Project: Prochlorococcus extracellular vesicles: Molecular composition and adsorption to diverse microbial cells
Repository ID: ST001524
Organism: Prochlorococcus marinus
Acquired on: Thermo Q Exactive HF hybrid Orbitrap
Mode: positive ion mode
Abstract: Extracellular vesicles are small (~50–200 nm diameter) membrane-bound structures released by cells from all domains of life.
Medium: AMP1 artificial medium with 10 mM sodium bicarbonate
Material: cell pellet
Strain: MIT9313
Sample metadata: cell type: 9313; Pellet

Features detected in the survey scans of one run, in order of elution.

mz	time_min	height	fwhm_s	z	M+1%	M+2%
183.033	14.60	7.8e4	89	-	-	-
343.992	14.60	5.5e4	32	-	-	-
158.173	14.62	6.6e4	76	-	-	-
282.970	14.63	3.6e5	29	1	27	29
340.960	14.63	1.3e5	36	-	-	-
281.935	14.63	9.1e4	27	-	-	-
474.965	14.63	7.5e4	25	-	-	-
342.995	14.63	5.9e4	27	-	-	-
94.546	14.66	1.7e5	27	-	-	-
184.030	14.70	3.1e5	177	-	-	-
341.994	14.70	1.3e5	32	-	-	-
164.128	14.71	1.1e5	50	-	-	-
342.957	14.71	6.5e4	27	-	-	-
475.962	14.73	7.8e4	27	-	-	-
429.974	14.73	7.2e4	27	-	-	-
166.082	14.74	9.6e4	167	-	-	-
88.087	14.79	9.8e4	42	-	-	-
259.255	14.79	6.0e4	162	-	-	-
143.067	14.80	8.1e4	171	-	-	-
476.188	14.85	9.5e4	10	-	-	-
880.189	14.88	7.5e4	8	-	-	-
236.052	14.90	8.3e4	21	-	-	-
606.085	14.91	8.4e4	9	-	-	-
195.025	14.93	1.0e5	23	-	-	-
253.016	14.93	8.8e4	22	-	-	-
142.119	14.93	7.5e4	15	-	-	-
216.085	14.93	5.9e4	11	-	-	-
126.078	14.96	6.4e4	44	-	-	-
275.091	14.98	8.0e4	121	-	-	-
130.123	14.98	6.3e4	146	-	-	-
310.009	15.03	8.3e4	15	-	-	-
245.186	15.03	5.6e4	76	-	-	-
144.113	15.04	5.5e4	63	-	-	-
225.207	15.10	2.0e5	494	-	-	-
86.084	15.12	6.1e4	31	-	-	-
142.119	15.15	6.1e4	9	-	-	-
113.082	15.17	6.3e4	183	-	-	-
324.015	15.18	2.0e5	9	-	-	-
196.017	15.20	6.5e4	76	-	-	-
308.091	15.22	2.3e5	10	-	-	-
